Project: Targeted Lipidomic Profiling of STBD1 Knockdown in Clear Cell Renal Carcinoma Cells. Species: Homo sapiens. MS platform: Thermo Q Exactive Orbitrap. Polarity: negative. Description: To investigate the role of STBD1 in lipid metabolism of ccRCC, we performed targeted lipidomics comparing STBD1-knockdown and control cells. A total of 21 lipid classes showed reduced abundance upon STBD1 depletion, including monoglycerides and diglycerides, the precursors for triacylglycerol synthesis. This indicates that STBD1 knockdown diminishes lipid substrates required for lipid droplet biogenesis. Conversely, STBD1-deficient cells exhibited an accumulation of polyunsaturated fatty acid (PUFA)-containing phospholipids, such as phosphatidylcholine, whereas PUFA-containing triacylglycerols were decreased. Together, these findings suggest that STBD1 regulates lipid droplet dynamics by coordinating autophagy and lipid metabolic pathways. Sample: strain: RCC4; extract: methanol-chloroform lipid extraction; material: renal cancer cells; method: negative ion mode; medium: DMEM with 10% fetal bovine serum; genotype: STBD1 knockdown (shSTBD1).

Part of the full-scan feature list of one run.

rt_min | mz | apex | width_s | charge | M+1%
14.39 | 634.890 | 1.6e4 | 73 | - | -
14.39 | 668.517 | 1.5e4 | 35 | - | -
14.39 | 517.843 | 1.5e4 | 90 | - | -
14.39 | 830.593 | 1.5e4 | 97 | - | -
14.39 | 1030.786 | 1.4e4 | 6 | - | -
14.39 | 313.203 | 1.4e4 | 16 | - | -
14.39 | 1048.760 | 1.3e4 | 10 | - | -
14.39 | 225.077 | 1.3e4 | 23 | - | -
14.39 | 873.644 | 1.2e4 | 38 | - | -
14.41 | 998.781 | 8.0e4 | 8 | 1 | 71
14.41 | 646.857 | 6.8e4 | 190 | - | -
14.41 | 673.482 | 5.3e4 | 214 | - | -
14.41 | 527.872 | 2.9e4 | 103 | - | -
14.41 | 589.902 | 1.7e4 | 113 | - | -
14.41 | 424.834 | 1.4e4 | 89 | - | -
14.41 | 918.807 | 1.4e4 | 68 | - | -
14.44 | 740.679 | 2.7e4 | 8 | - | -
14.44 | 648.855 | 2.4e4 | 84 | - | -
14.44 | 673.876 | 1.5e4 | 53 | - | -
14.47 | 657.889 | 1.3e4 | 25 | - | -
14.50 | 1006.784 | 2.0e4 | 15 | 1 | 72
14.50 | 716.843 | 1.7e4 | 84 | - | -
14.50 | 812.657 | 1.4e4 | 8 | - | -
14.52 | 725.643 | 1.3e5 | 7 | 1 | 52
14.52 | 822.630 | 9.8e4 | 7 | 1 | 58
14.52 | 744.572 | 5.3e4 | 7 | - | -
14.52 | 742.573 | 4.7e4 | 7 | - | -
14.52 | 842.666 | 4.0e4 | 10 | 1 | 57
14.52 | 594.843 | 1.8e4 | 66 | - | -
14.52 | 1012.776 | 1.7e4 | 7 | - | -
14.52 | 728.633 | 1.7e4 | 7 | - | -
14.52 | 730.820 | 1.3e4 | 77 | - | -
14.58 | 982.784 | 1.2e4 | 10 | - | -
14.61 | 335.892 | 1.4e4 | 74 | - | -
14.66 | 669.621 | 7.6e4 | 7 | - | -
14.69 | 1013.779 | 3.3e4 | 13 | - | -
14.69 | 867.715 | 2.1e4 | 50 | - | -
14.72 | 1395.935 | 1.3e4 | 12 | 1 | 87
14.75 | 1039.795 | 5.5e4 | 12 | 1 | 85
14.75 | 1014.786 | 3.9e4 | 13 | 1 | 59
14.75 | 970.749 | 2.8e4 | 20 | 1 | 53
14.75 | 1107.784 | 1.6e4 | 8 | - | -
14.77 | 988.774 | 4.1e4 | 7 | 1 | 69
14.80 | 710.668 | 9.7e4 | 8 | 1 | 54
14.80 | 700.639 | 9.1e4 | 7 | 1 | 49
14.80 | 918.718 | 5.4e4 | 18 | 1 | 53
14.80 | 727.658 | 3.4e4 | 8 | - | -
14.80 | 986.705 | 1.3e4 | 16 | - | -
14.83 | 944.733 | 1.3e5 | 18 | 1 | 63
14.83 | 670.629 | 1.1e5 | 7 | - | -
14.83 | 680.657 | 8.1e4 | 7 | 1 | 50
14.83 | 1012.721 | 3.4e4 | 18 | 1 | 57
14.83 | 938.759 | 3.2e4 | 7 | 1 | 59
14.83 | 1422.954 | 2.1e4 | 15 | - | -
14.83 | 1080.709 | 2.0e4 | 20 | 1 | 48
14.83 | 1038.736 | 1.4e4 | 17 | - | -
14.83 | 698.800 | 1.3e4 | 71 | - | -
14.85 | 934.707 | 1.2e4 | 13 | 1 | 67
14.88 | 924.668 | 6.6e4 | 8 | 1 | 61
14.88 | 226.963 | 1.4e4 | 56 | - | -
14.88 | 393.894 | 1.3e4 | 76 | - | -
14.88 | 307.852 | 1.3e4 | 61 | - | -
14.91 | 836.645 | 1.6e5 | 7 | 1 | 62
14.91 | 756.588 | 1.1e5 | 7 | - | -
14.91 | 758.587 | 1.1e5 | 5 | - | -
14.91 | 992.656 | 4.4e4 | 8 | 1 | 62
14.91 | 774.675 | 2.8e4 | 5 | - | -
14.91 | 850.821 | 2.1e4 | 17 | - | -
14.91 | 1060.645 | 2.0e4 | 10 | - | -
14.91 | 662.832 | 1.8e4 | 100 | - | -
14.91 | 370.887 | 1.7e4 | 51 | - | -
14.91 | 965.779 | 1.4e4 | 7 | - | -
14.94 | 674.486 | 2.1e4 | 136 | - | -
14.94 | 663.848 | 1.9e4 | 16 | - | -
14.94 | 526.855 | 1.8e4 | 100 | - | -
14.94 | 220.877 | 1.3e4 | 85 | - | -
14.94 | 565.835 | 1.3e4 | 40 | - | -
14.99 | 772.803 | 2.2e4 | 84 | - | -
15.05 | 585.831 | 1.3e4 | 97 | - | -
15.05 | 1074.815 | 1.3e4 | 7 | - | -
15.07 | 982.786 | 7.3e4 | 7 | 1 | 60
15.07 | 1371.933 | 4.3e4 | 13 | 1 | 79
15.07 | 1008.801 | 4.3e4 | 10 | 1 | 69
15.07 | 696.784 | 1.8e4 | 59 | - | -
15.10 | 1393.916 | 2.0e4 | 12 | 1 | 82
15.10 | 575.864 | 1.9e4 | 100 | - | -
15.10 | 826.768 | 1.8e4 | 103 | - | -
15.13 | 1419.931 | 3.2e4 | 13 | 1 | 91
15.13 | 531.884 | 1.3e4 | 13 | - | -
15.16 | 741.674 | 1.0e5 | 7 | 1 | 50
15.16 | 1397.950 | 9.1e4 | 11 | 1 | 84
15.16 | 838.661 | 7.6e4 | 7 | - | -
15.18 | 768.709 | 2.6e4 | 7 | - | -
15.18 | 288.859 | 1.7e4 | 98 | - | -
15.21 | 1423.965 | 1.6e5 | 10 | 1 | 94
15.21 | 1445.948 | 5.8e4 | 10 | 1 | 100
15.21 | 763.577 | 2.4e4 | 12 | 1 | 55
15.21 | 1513.936 | 2.1e4 | 8 | 1 | 91
15.24 | 1041.811 | 2.3e4 | 13 | - | -
15.24 | 774.801 | 1.6e4 | 35 | - | -
15.24 | 562.824 | 1.4e4 | 95 | - | -
15.27 | 1449.981 | 1.1e5 | 13 | 1 | 84
15.27 | 1471.963 | 4.4e4 | 12 | 1 | 80
15.27 | 1539.951 | 1.6e4 | 13 | 1 | 89
15.30 | 1385.949 | 2.0e4 | 10 | 1 | 90
15.30 | 762.774 | 1.4e4 | 77 | - | -
15.35 | 1411.965 | 5.0e4 | 11 | 1 | 61
15.35 | 1433.948 | 1.8e4 | 8 | 1 | 62
15.35 | 1017.811 | 1.5e4 | 10 | - | -
15.35 | 1565.964 | 1.5e4 | 78 | - | -
15.35 | 1016.804 | 1.4e4 | 8 | - | -
15.35 | 1013.828 | 1.3e4 | 7 | - | -
15.35 | 343.249 | 1.2e4 | 12 | - | -
15.38 | 1497.977 | 2.1e4 | 15 | 1 | 66
15.40 | 966.790 | 4.4e4 | 7 | 1 | 67
15.40 | 820.740 | 3.9e4 | 10 | 1 | 40
15.40 | 1437.982 | 3.7e4 | 11 | 1 | 85
15.40 | 810.711 | 2.4e4 | 7 | - | -
15.43 | 1459.966 | 2.1e4 | 10 | 1 | 62
15.43 | 1348.938 | 1.2e4 | 7 | - | -
15.46 | 1373.949 | 8.2e4 | 11 | 1 | 75
15.49 | 1421.947 | 1.1e5 | 11 | 1 | 85
15.49 | 1489.935 | 4.8e4 | 8 | 1 | 76
15.49 | 972.764 | 3.5e4 | 11 | 1 | 65
15.49 | 946.749 | 3.3e4 | 21 | - | -
15.49 | 1395.931 | 2.9e4 | 13 | 1 | 99
15.49 | 279.857 | 2.6e4 | 112 | - | -
15.49 | 317.831 | 2.5e4 | 83 | - | -
15.49 | 1557.927 | 2.2e4 | 15 | 1 | 92
15.49 | 1479.906 | 1.9e4 | 10 | 1 | 101
15.49 | 968.802 | 1.7e4 | 10 | - | -
15.49 | 783.441 | 1.4e4 | 44 | - | -
15.49 | 741.470 | 1.3e4 | 157 | - | -
15.49 | 1547.893 | 1.3e4 | 10 | 1 | 82
15.49 | 1464.923 | 1.3e4 | 7 | - | -
15.51 | 1515.951 | 8.9e4 | 10 | 1 | 71
15.51 | 1476.997 | 4.0e4 | 23 | - | -
15.51 | 1505.922 | 3.4e4 | 8 | 1 | 99
15.51 | 1651.924 | 2.1e4 | 15 | - | -
15.51 | 1573.908 | 1.8e4 | 11 | 1 | 106
15.51 | 715.454 | 1.7e4 | 165 | - | -
15.54 | 325.863 | 2.0e4 | 130 | - | -
15.54 | 328.169 | 2.0e4 | 64 | - | -
15.54 | 1465.971 | 1.5e4 | 74 | - | -
15.57 | 647.467 | 6.6e4 | 229 | - | -
15.57 | 1010.815 | 5.7e4 | 7 | - | -
15.57 | 1583.939 | 3.9e4 | 11 | 1 | 87
15.57 | 1531.937 | 3.1e4 | 7 | 1 | 101
15.57 | 1090.887 | 2.7e4 | 7 | 1 | 81
15.57 | 1076.846 | 1.9e4 | 10 | - | -
15.57 | 1677.941 | 1.7e4 | 10 | 1 | 64
15.57 | 354.914 | 1.4e4 | 18 | - | -
15.57 | 1081.861 | 1.3e4 | 8 | - | -
15.57 | 340.237 | 1.3e4 | 16 | - | -
15.59 | 1541.966 | 5.7e4 | 10 | 1 | 104
15.59 | 1609.953 | 4.1e4 | 8 | 1 | 88
15.59 | 243.953 | 3.8e4 | 141 | - | -
15.59 | 1599.922 | 1.9e4 | 10 | 1 | 99
15.59 | 1102.864 | 1.7e4 | 15 | 1 | 88
15.59 | 489.278 | 1.4e4 | 10 | - | -
15.59 | 633.487 | 1.3e4 | 36 | - | -
15.59 | 299.002 | 1.2e4 | 78 | - | -
15.62 | 1387.963 | 2.3e4 | 10 | 1 | 95
15.62 | 1409.948 | 1.4e4 | 8 | - | -
15.65 | 1413.981 | 9.7e4 | 11 | 1 | 83
15.65 | 1479.016 | 9.4e4 | 11 | - | -
15.65 | 1435.964 | 4.2e4 | 8 | 1 | 65
15.65 | 1499.993 | 3.7e4 | 10 | 1 | 83
15.65 | 1503.010 | 1.5e4 | 7 | - | -
15.65 | 200.940 | 1.5e4 | 80 | - | -
15.65 | 708.828 | 1.4e4 | 8 | - | -
15.68 | 281.212 | 1.4e4 | 144 | - | -
15.68 | 594.843 | 1.3e4 | 10 | - | -
15.70 | 1439.997 | 1.1e5 | 10 | 1 | 107
15.70 | 1461.980 | 4.9e4 | 8 | 1 | 87
15.70 | 1529.965 | 1.6e4 | 8 | 1 | 125
15.70 | 313.881 | 1.4e4 | 74 | - | -
15.76 | 1467.020 | 2.6e4 | 6 | - | -
15.78 | 215.092 | 2.1e4 | 283 | - | -
15.78 | 1398.952 | 2.1e4 | 10 | - | -
15.78 | 1559.944 | 2.0e4 | 31 | 1 | 107
15.81 | 219.845 | 1.3e5 | 173 | - | -
15.81 | 236.105 | 9.9e4 | 294 | 1 | 13
15.81 | 221.842 | 9.5e4 | 168 | - | -
15.81 | 294.179 | 9.1e4 | 302 | - | -
15.81 | 1423.963 | 9.0e4 | 11 | 1 | 93
15.81 | 1375.964 | 6.4e4 | 11 | 1 | 85
15.81 | 502.138 | 4.9e4 | 51 | 1 | 21
15.81 | 1585.953 | 4.7e4 | 13 | 1 | 85
15.81 | 1491.952 | 3.1e4 | 11 | 1 | 102
15.81 | 315.834 | 3.0e4 | 94 | - | -
15.81 | 1575.925 | 2.4e4 | 11 | 1 | 75
15.81 | 1653.941 | 2.4e4 | 8 | - | -
15.81 | 699.498 | 2.1e4 | 155 | - | -
15.81 | 1643.912 | 1.8e4 | 10 | - | -
15.81 | 212.785 | 1.7e4 | 26 | - | -
15.81 | 1645.916 | 1.6e4 | 11 | - | -
15.81 | 218.778 | 1.6e4 | 39 | - | -
15.81 | 382.284 | 1.4e4 | 36 | - | -
15.81 | 390.870 | 1.3e4 | 49 | - | -
15.81 | 489.278 | 1.3e4 | 42 | - | -
15.84 | 473.283 | 1.3e5 | 31 | 1 | 30
15.84 | 1543.980 | 1.1e5 | 8 | 1 | 97
15.84 | 1517.966 | 9.9e4 | 10 | 1 | 94
15.84 | 805.624 | 7.9e4 | 10 | 1 | 54
15.84 | 1611.968 | 5.7e4 | 10 | 1 | 94
15.84 | 1533.949 | 5.6e4 | 8 | 1 | 95
15.84 | 795.595 | 4.3e4 | 8 | 1 | 59
15.84 | 1507.936 | 4.0e4 | 11 | 1 | 107
15.84 | 265.851 | 3.2e4 | 115 | - | -
15.84 | 239.129 | 2.6e4 | 78 | - | -
15.84 | 1601.938 | 2.4e4 | 13 | 1 | 153
15.84 | 1679.958 | 2.3e4 | 13 | - | -
15.84 | 212.911 | 2.2e4 | 28 | - | -
15.84 | 1670.927 | 2.0e4 | 7 | - | -
15.84 | 329.234 | 1.8e4 | 36 | - | -
15.84 | 207.066 | 1.6e4 | 119 | - | -
15.84 | 1592.909 | 1.5e4 | 10 | 1 | 77
15.86 | 267.848 | 2.6e4 | 42 | - | -
15.86 | 314.242 | 1.5e4 | 47 | - | -
15.86 | 346.882 | 1.5e4 | 18 | - | -
15.86 | 309.171 | 1.4e4 | 78 | - | -
15.86 | 369.037 | 1.2e4 | 86 | - | -
15.89 | 239.165 | 1.5e4 | 267 | - | -
15.92 | 1092.902 | 1.5e5 | 10 | 1 | 71
15.92 | 1481.031 | 7.4e4 | 11 | 1 | 42
15.92 | 1160.890 | 3.8e4 | 7 | 1 | 58
15.92 | 1502.009 | 3.1e4 | 11 | 1 | 92
15.95 | 1442.012 | 1.6e5 | 10 | 1 | 79
15.95 | 1118.918 | 1.2e5 | 7 | 1 | 76
15.95 | 1108.889 | 8.7e4 | 7 | 1 | 64
15.95 | 1082.873 | 7.3e4 | 8 | 1 | 70
15.95 | 1415.996 | 6.8e4 | 10 | 1 | 97
15.95 | 1437.979 | 2.4e4 | 15 | 1 | 71
15.95 | 1389.979 | 2.2e4 | 10 | 1 | 70
15.95 | 221.082 | 1.3e4 | 54 | - | -
15.98 | 248.978 | 6.4e4 | 10 | - | -
15.98 | 1463.993 | 4.7e4 | 10 | 1 | 102
15.98 | 1468.029 | 3.5e4 | 7 | - | -
15.98 | 648.470 | 3.0e4 | 207 | - | -
15.98 | 1531.980 | 1.7e4 | 8 | 1 | 105
15.98 | 774.800 | 1.4e4 | 10 | - | -
15.98 | 226.962 | 1.3e4 | 8 | - | -
15.98 | 630.811 | 1.2e4 | 8 | - | -
16.00 | 491.360 | 2.5e4 | 253 | - | -
16.03 | 743.485 | 1.7e4 | 65 | - | -
16.06 | 214.783 | 2.8e4 | 59 | - | -
16.06 | 216.780 | 2.6e4 | 51 | - | -
16.06 | 1510.953 | 2.2e4 | 8 | - | -
16.06 | 1588.971 | 1.9e4 | 8 | - | -
16.06 | 1604.956 | 1.9e4 | 7 | - | -
16.06 | 210.077 | 1.4e4 | 98 | - | -
16.06 | 225.077 | 1.2e4 | 61 | - | -
16.08 | 1478.009 | 1.7e5 | 11 | 1 | 97
16.08 | 1425.978 | 1.4e5 | 11 | 1 | 91
16.08 | 1452.998 | 1.0e5 | 11 | - | -
16.08 | 1545.996 | 5.7e4 | 11 | 1 | 94
16.08 | 1519.980 | 4.6e4 | 11 | 1 | 66
16.08 | 1493.966 | 4.3e4 | 8 | 1 | 95
16.08 | 701.513 | 3.5e4 | 181 | 1 | 62
16.08 | 1536.971 | 3.1e4 | 10 | 1 | 83
16.08 | 1613.983 | 2.9e4 | 11 | 1 | 107
16.08 | 1377.978 | 2.6e4 | 10 | 1 | 65
16.08 | 676.501 | 2.6e4 | 173 | - | -
16.08 | 1561.961 | 2.1e4 | 23 | 1 | 100
16.08 | 496.104 | 1.7e4 | 62 | - | -
16.08 | 1484.940 | 1.5e4 | 10 | - | -
16.08 | 232.931 | 1.4e4 | 28 | - | -
16.08 | 212.785 | 1.3e4 | 41 | - | -
16.08 | 208.098 | 1.3e4 | 60 | - | -
16.08 | 514.164 | 1.2e4 | 28 | - | -
16.11 | 243.197 | 2.7e4 | 172 | - | -
16.11 | 243.124 | 1.9e4 | 319 | - | -
16.11 | 356.911 | 1.4e4 | 17 | - | -
16.11 | 209.082 | 1.4e4 | 44 | - | -
16.11 | 255.124 | 1.4e4 | 200 | - | -
16.11 | 240.871 | 1.3e4 | 70 | - | -
16.11 | 673.876 | 1.3e4 | 44 | - | -
16.14 | 201.149 | 2.3e4 | 162 | - | -
16.14 | 1483.044 | 2.3e4 | 21 | - | -
16.14 | 552.121 | 1.8e4 | 29 | - | -
16.14 | 214.145 | 1.7e4 | 170 | - | -
16.14 | 554.118 | 1.6e4 | 36 | - | -
16.17 | 241.108 | 1.5e4 | 289 | - | -
16.22 | 1445.029 | 3.4e4 | 8 | 1 | 52
16.22 | 1418.012 | 3.3e4 | 10 | 1 | 71
16.22 | 1470.042 | 1.8e4 | 8 | 1 | 74
16.25 | 299.961 | 1.4e4 | 36 | - | -
16.27 | 1094.918 | 1.4e5 | 10 | 1 | 68
16.27 | 1120.934 | 1.1e5 | 6 | 1 | 75
16.27 | 317.952 | 2.7e4 | 10 | - | -
16.27 | 1085.891 | 2.4e4 | 15 | - | -
16.27 | 1111.907 | 2.3e4 | 6 | - | -
16.27 | 269.176 | 2.0e4 | 215 | - | -
16.27 | 402.885 | 1.5e4 | 47 | - | -
16.27 | 396.891 | 1.5e4 | 26 | - | -
16.27 | 443.302 | 1.5e4 | 57 | - | -
16.27 | 249.150 | 1.3e4 | 63 | - | -
16.30 | 225.149 | 1.8e4 | 15 | - | -
16.30 | 385.953 | 1.4e4 | 69 | - | -
16.33 | 1432.027 | 1.6e5 | 10 | 1 | 75
16.33 | 1459.046 | 7.3e4 | 10 | - | -
16.33 | 1481.029 | 2.9e4 | 16 | - | -
16.33 | 1521.998 | 2.7e4 | 11 | 1 | 74
16.33 | 210.949 | 1.8e4 | 31 | - | -
16.35 | 493.242 | 1.8e4 | 98 | - | -
16.35 | 283.155 | 1.3e4 | 85 | - | -
16.38 | 626.800 | 2.9e4 | 18 | - | -
16.38 | 1484.053 | 1.8e4 | 34 | 1 | 72
16.38 | 764.771 | 1.6e4 | 12 | - | -
16.38 | 640.840 | 1.6e4 | 24 | - | -
16.38 | 762.773 | 1.4e4 | 13 | - | -
16.41 | 704.816 | 3.3e4 | 18 | - | -
16.41 | 772.803 | 2.8e4 | 21 | - | -
16.41 | 850.820 | 1.5e4 | 23 | - | -
16.41 | 382.284 | 1.4e4 | 157 | - | -
16.44 | 568.841 | 7.6e4 | 18 | - | -
16.44 | 512.878 | 5.5e4 | 19 | - | -
16.44 | 422.837 | 3.2e4 | 27 | - | -
16.44 | 459.885 | 3.1e4 | 24 | - | -
16.44 | 482.793 | 2.0e4 | 18 | - | -
16.44 | 840.790 | 1.8e4 | 24 | - | -
16.44 | 672.860 | 1.8e4 | 12 | - | -
16.44 | 219.878 | 1.7e4 | 24 | - | -
16.44 | 209.082 | 1.6e4 | 79 | - | -
16.44 | 358.861 | 1.5e4 | 52 | - | -
16.44 | 381.868 | 1.4e4 | 36 | - | -
16.44 | 254.926 | 1.4e4 | 63 | - | -
16.44 | 630.812 | 1.4e4 | 23 | - | -
16.46 | 510.882 | 1.5e5 | 31 | - | -
16.46 | 578.870 | 1.1e5 | 18 | 1 | 11
16.46 | 432.866 | 7.4e4 | 31 | - | -
16.46 | 656.886 | 6.0e4 | 18 | - | -
16.46 | 502.850 | 5.3e4 | 27 | - | -
16.46 | 434.863 | 4.7e4 | 40 | - | -
16.46 | 636.828 | 4.7e4 | 18 | - | -
16.46 | 1132.868 | 2.9e4 | 6 | - | -
16.46 | 718.856 | 1.5e4 | 32 | - | -
16.46 | 345.192 | 1.5e4 | 47 | - | -
16.46 | 494.836 | 1.4e4 | 36 | - | -
16.46 | 497.139 | 1.3e4 | 35 | - | -
16.49 | 646.857 | 6.8e4 | 16 | - | -
16.49 | 696.784 | 2.2e4 | 26 | - | -
16.49 | 498.914 | 1.7e4 | 33 | - | -
16.49 | 575.863 | 1.6e4 | 52 | - | -
16.49 | 497.848 | 1.4e4 | 52 | - | -
16.52 | 714.844 | 4.6e4 | 16 | - | -
16.52 | 560.809 | 3.4e4 | 18 | - | -
16.52 | 537.901 | 2.5e4 | 18 | - | -
16.52 | 618.767 | 1.9e4 | 26 | - | -
16.52 | 420.898 | 1.4e4 | 34 | - | -
16.55 | 1134.882 | 3.6e4 | 11 | 1 | 79
16.55 | 594.843 | 1.9e4 | 32 | - | -
16.55 | 1486.072 | 1.4e4 | 8 | - | -
16.57 | 1108.868 | 5.1e4 | 6 | 1 | 56
16.57 | 1460.057 | 4.7e4 | 11 | 1 | 95
16.57 | 300.902 | 2.4e4 | 48 | - | -
16.60 | 361.163 | 8.8e4 | 10 | 1 | 23
16.60 | 429.151 | 2.3e4 | 23 | - | -
16.63 | 221.155 | 6.3e4 | 304 | - | -
16.63 | 381.280 | 4.4e4 | 196 | - | -
16.63 | 378.154 | 2.9e4 | 19 | - | -
16.63 | 220.147 | 2.3e4 | 149 | - | -
16.63 | 317.966 | 1.5e4 | 60 | - | -
16.63 | 232.915 | 1.4e4 | 45 | - | -
16.63 | 237.108 | 1.3e4 | 21 | - | -
16.65 | 366.875 | 4.4e4 | 39 | - | -
16.65 | 429.860 | 2.0e4 | 29 | - | -
16.65 | 314.242 | 1.5e4 | 214 | - | -
16.65 | 370.887 | 1.3e4 | 60 | - | -
16.68 | 636.828 | 5.1e4 | 8 | - | -
16.68 | 558.812 | 4.3e4 | 8 | - | -
16.68 | 354.849 | 2.5e4 | 34 | - | -
16.68 | 595.860 | 2.1e4 | 52 | - | -
16.68 | 480.796 | 2.1e4 | 31 | - | -
16.68 | 449.856 | 1.6e4 | 37 | - | -
16.68 | 517.843 | 1.6e4 | 6 | - | -
16.68 | 451.853 | 1.3e4 | 24 | - | -
16.68 | 426.848 | 1.3e4 | 54 | - | -
16.68 | 608.739 | 1.3e4 | 18 | - | -
16.71 | 500.853 | 8.1e4 | 27 | - | -
16.71 | 580.867 | 4.3e4 | 27 | - | -
16.71 | 570.838 | 4.3e4 | 10 | - | -
16.71 | 704.816 | 3.9e4 | 6 | - | -
16.71 | 492.821 | 3.8e4 | 10 | - | -
16.71 | 490.824 | 3.7e4 | 27 | - | -
16.71 | 638.825 | 3.2e4 | 8 | - | -
16.71 | 706.813 | 3.2e4 | 8 | - | -
16.71 | 424.834 | 3.0e4 | 29 | - | -
16.71 | 391.897 | 2.9e4 | 39 | - | -
16.71 | 628.797 | 2.7e4 | 10 | - | -
16.71 | 694.786 | 2.2e4 | 24 | - | -
16.71 | 774.801 | 2.0e4 | 32 | - | -
16.71 | 548.783 | 1.9e4 | 6 | - | -
16.71 | 313.881 | 1.8e4 | 34 | - | -
16.71 | 589.901 | 1.7e4 | 106 | - | -
16.71 | 754.743 | 1.6e4 | 23 | - | -
16.71 | 255.922 | 1.4e4 | 40 | - | -
16.71 | 498.915 | 1.3e4 | 10 | - | -
16.73 | 877.664 | 3.0e4 | 23 | 1 | 87
